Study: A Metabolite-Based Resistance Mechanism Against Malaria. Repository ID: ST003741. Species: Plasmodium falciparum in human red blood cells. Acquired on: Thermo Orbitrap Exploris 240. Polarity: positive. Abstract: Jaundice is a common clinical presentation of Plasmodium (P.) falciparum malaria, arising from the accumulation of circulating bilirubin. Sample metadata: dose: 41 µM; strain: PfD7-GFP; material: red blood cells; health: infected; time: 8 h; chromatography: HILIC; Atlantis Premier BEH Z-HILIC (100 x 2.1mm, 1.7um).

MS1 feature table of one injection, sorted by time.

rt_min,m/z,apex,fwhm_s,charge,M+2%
10.01,385.1745,3.7e5,9,1,-
10.01,315.1269,2.6e5,8,1,-
10.01,101.0707,2.3e5,8,-,-
10.01,152.0315,2.1e5,8,-,-
10.01,250.0948,2.0e5,11,1,-
10.01,252.1437,1.9e5,11,1,-
10.01,151.0474,1.7e5,8,-,-
10.01,337.1088,1.5e5,8,1,-
10.01,492.1253,1.5e5,7,-,-
10.01,477.1607,1.5e5,7,1,-
10.01,514.1071,1.3e5,8,1,-
10.01,496.1308,1.2e5,7,1,-
10.01,346.0563,1.2e5,8,-,-
10.01,495.1335,1.2e5,7,-,-
10.01,682.1576,1.1e5,7,-,-
10.01,245.0201,9.4e4,13,-,-
10.01,167.0214,9.2e4,8,-,-
10.01,527.1414,9.0e4,11,1,-
10.01,518.1126,7.5e4,8,1,-
10.01,686.1641,6.3e4,8,1,-
10.01,373.0416,5.7e4,9,-,-
10.01,617.1787,5.7e4,46,-,-
10.01,371.1952,5.4e4,6,-,-
10.01,139.1189,5.3e4,157,-,-
10.03,207.0138,2.6e5,13,1,10
10.03,90.0547,2.2e5,64,-,-
10.03,359.0907,2.0e5,12,1,-
10.03,499.1427,8.2e4,6,-,-
10.03,244.0222,6.5e4,12,-,-
10.03,698.1320,5.4e4,7,-,-
10.04,375.0649,7.9e4,12,-,-
10.09,184.9852,3.1e5,14,-,-
10.09,129.1020,1.8e5,54,-,-
10.12,115.1227,3.7e5,14,-,-
10.12,184.1805,2.3e5,23,-,-
10.12,182.1648,1.7e5,23,-,-
10.12,159.1489,5.9e4,150,-,-
10.15,87.0550,1.8e5,4,-,-
10.15,157.1333,9.7e4,234,-,-
10.15,185.1645,5.8e4,271,-,-
10.17,130.1588,3.9e5,16,-,-
10.17,72.0806,2.8e5,61,-,-
10.18,192.9982,2.1e5,10,-,-
10.18,191.1387,7.3e4,9,-,-
10.20,347.0333,6.5e4,9,-,-
10.22,177.0243,5.0e5,10,1,-
10.22,171.0163,1.3e5,6,-,-
10.22,252.1438,1.1e5,9,1,-
10.22,322.0313,1.1e5,6,-,-
10.22,143.1540,1.0e5,71,-,-
10.22,321.0334,1.0e5,7,-,-
10.22,303.0606,1.0e5,7,-,-
10.22,116.0340,6.9e4,7,-,-
10.22,701.3622,5.8e4,14,2,-
10.22,485.0946,5.3e4,8,-,-
10.22,134.0575,5.3e4,6,-,-
10.23,118.0860,5.1e5,31,-,-
10.23,225.1264,4.3e5,7,-,-
10.23,247.1083,3.6e5,9,-,-
10.23,87.0551,3.3e5,6,-,-
10.23,155.0424,2.0e5,6,-,-
10.23,284.1060,1.9e5,7,1,-
10.23,331.0595,1.3e5,8,-,-
10.23,318.0251,1.2e5,6,-,-
10.23,434.1267,1.1e5,6,-,-
10.23,344.0131,9.7e4,7,-,-
10.23,343.0152,9.6e4,7,-,-
10.23,88.0391,7.4e4,8,-,-
10.23,104.1068,7.0e4,9,-,-
10.23,199.1205,6.1e4,9,-,-
10.23,283.1096,5.8e4,6,-,-
10.23,325.0425,5.8e4,9,-,-
10.23,259.1070,5.7e4,6,-,-
10.25,154.1336,1.3e5,11,-,-
10.25,537.1940,1.2e5,5,-,-
10.25,450.1007,5.8e4,6,-,-
10.25,504.2107,5.5e4,6,-,-
10.28,115.1227,3.9e5,6,-,-
10.28,184.1805,2.5e5,127,-,-
10.28,182.1648,1.9e5,122,-,-
10.28,110.0567,1.8e5,7,-,-
10.28,114.0911,1.5e5,239,-,-
10.28,700.8606,1.0e5,14,-,-
10.28,144.1381,6.9e4,153,-,-
10.29,194.1172,4.2e5,24,-,-
10.29,365.1049,7.3e4,10,-,-
10.31,150.0135,6.0e4,6,-,-
10.34,210.1961,1.1e5,149,-,-
10.40,113.1071,4.1e5,36,-,-
10.40,245.1129,7.4e4,12,-,-
10.42,130.1588,3.9e5,44,-,-
10.42,173.0781,6.6e4,75,-,-
10.43,64.0156,2.0e5,58,-,-
10.45,277.0678,6.3e4,14,-,-
10.46,184.9852,3.4e5,91,-,-
10.46,189.1342,2.6e5,6,-,-
10.46,195.1544,2.2e5,10,-,-
10.49,247.0573,1.3e5,7,-,-
10.52,115.1227,3.6e5,30,-,-
10.52,102.1275,2.0e5,80,-,-
10.52,593.8459,7.9e4,17,-,-
10.54,384.1871,8.0e4,8,1,-
10.55,189.1231,5.5e4,6,-,-
10.57,231.0971,5.4e5,8,1,-
10.57,593.3443,1.3e5,18,1,-
10.62,360.1494,2.8e5,7,1,-
10.62,381.0787,2.5e5,7,1,7
10.62,707.2203,1.2e5,7,1,12
10.62,702.2649,5.9e4,7,-,-
10.62,277.0823,5.7e4,7,-,-
10.63,323.1443,4.0e5,8,1,-
10.63,344.0905,2.0e5,7,1,-
10.63,433.0921,1.6e5,12,1,-
10.63,427.0751,1.3e5,11,-,-
10.63,449.0660,7.9e4,12,-,-
10.63,345.1259,7.0e4,8,-,-
10.63,445.0479,6.6e4,8,-,-
10.63,322.1061,5.5e4,7,-,-
10.65,404.2132,5.4e4,8,-,-
10.66,217.0613,1.1e5,8,-,-
10.66,233.0352,7.5e4,6,-,-
10.69,118.0860,4.2e5,17,-,-
10.69,239.1168,1.2e5,7,-,-
10.69,240.1372,7.1e4,9,-,-
10.72,167.0125,2.3e5,58,-,-
10.74,274.0917,5.2e5,7,1,-
10.74,314.0841,1.3e5,9,1,-
10.74,292.1022,1.0e5,8,1,-
10.76,375.2231,4.3e5,8,1,-
10.79,185.9831,4.5e5,4,-,-
10.79,198.0846,2.6e5,4,-,-
10.79,125.9860,1.6e5,62,-,-
10.79,118.1224,6.1e4,202,-,-
10.82,220.0665,8.6e4,8,-,-
10.85,198.0846,3.7e5,7,1,-
10.85,159.0762,3.7e5,10,1,-
10.86,348.0698,5.2e5,16,1,-
10.86,113.1071,3.6e5,8,-,-
10.90,118.0860,5.0e5,8,-,-
10.90,112.0867,6.7e4,9,-,-
10.90,388.3164,5.5e4,35,-,-
10.91,214.0585,4.0e5,5,1,-
10.91,194.1172,3.8e5,7,-,-
10.91,192.0240,3.2e5,4,1,-
10.91,370.0517,7.5e4,16,1,-
10.91,283.1431,6.2e4,7,-,-
10.93,260.1966,6.8e4,7,-,-
10.93,246.0042,6.2e4,12,-,-
10.94,263.0822,2.2e5,10,1,-
10.94,148.0553,1.1e5,7,-,-
10.94,132.0765,6.7e4,10,-,-
10.94,168.0686,5.3e4,11,-,-
10.94,524.2818,5.3e4,6,-,-
10.96,147.0762,1.5e5,8,-,-
10.96,277.0615,1.4e5,9,-,-
10.96,247.1083,9.0e4,8,-,-
10.96,351.1579,8.9e4,8,-,-
10.96,361.0589,8.7e4,11,-,-
10.96,252.1438,6.7e4,13,-,-
10.96,89.1071,6.3e4,15,-,-
10.96,261.0875,6.2e4,10,-,-
10.96,154.1336,5.6e4,11,-,-
10.97,333.0600,2.3e5,9,1,-
10.97,290.1342,1.0e5,6,-,-
10.97,353.0281,8.4e4,8,-,-
10.97,184.0730,6.8e4,8,-,-
10.99,225.1264,4.1e5,8,1,5
10.99,132.1017,3.2e5,56,-,-
10.99,351.0327,2.2e5,8,-,-
10.99,495.0774,1.4e5,7,1,-
10.99,374.0123,1.2e5,9,-,-
10.99,373.0146,1.1e5,9,-,-
10.99,480.1129,1.1e5,7,-,-
10.99,517.0592,8.9e4,8,-,-
10.99,170.0421,8.1e4,6,-,-
10.99,135.0664,8.1e4,6,-,-
10.99,386.1586,6.8e4,7,-,-
10.99,852.1386,6.7e4,5,-,-
10.99,186.0160,6.2e4,7,-,-
10.99,295.1131,5.6e4,6,-,-
11.00,148.0641,2.1e5,6,-,-
11.00,352.0305,2.1e5,8,1,-
11.00,148.0632,1.6e5,6,-,-
11.00,142.9383,8.0e4,14,-,-
11.00,348.0244,6.2e4,10,-,-
11.02,233.1604,2.4e5,6,-,-
11.02,207.9979,9.8e4,13,-,-
11.02,431.0273,6.2e4,9,-,-
11.03,118.0860,4.9e5,10,-,-
11.03,194.1172,4.2e5,9,-,-
11.03,132.1017,3.0e5,39,-,-
11.03,227.0336,9.4e4,12,-,-
11.03,231.0971,6.0e4,19,-,-
11.03,439.1792,5.7e4,7,-,-
11.05,374.3007,1.4e5,47,-,-
11.06,397.2050,8.2e4,8,1,-
11.10,238.0447,1.1e5,8,-,-
11.11,194.1171,3.8e5,8,-,-
11.16,118.0860,4.3e5,12,-,-
11.20,171.1489,2.6e5,122,-,-
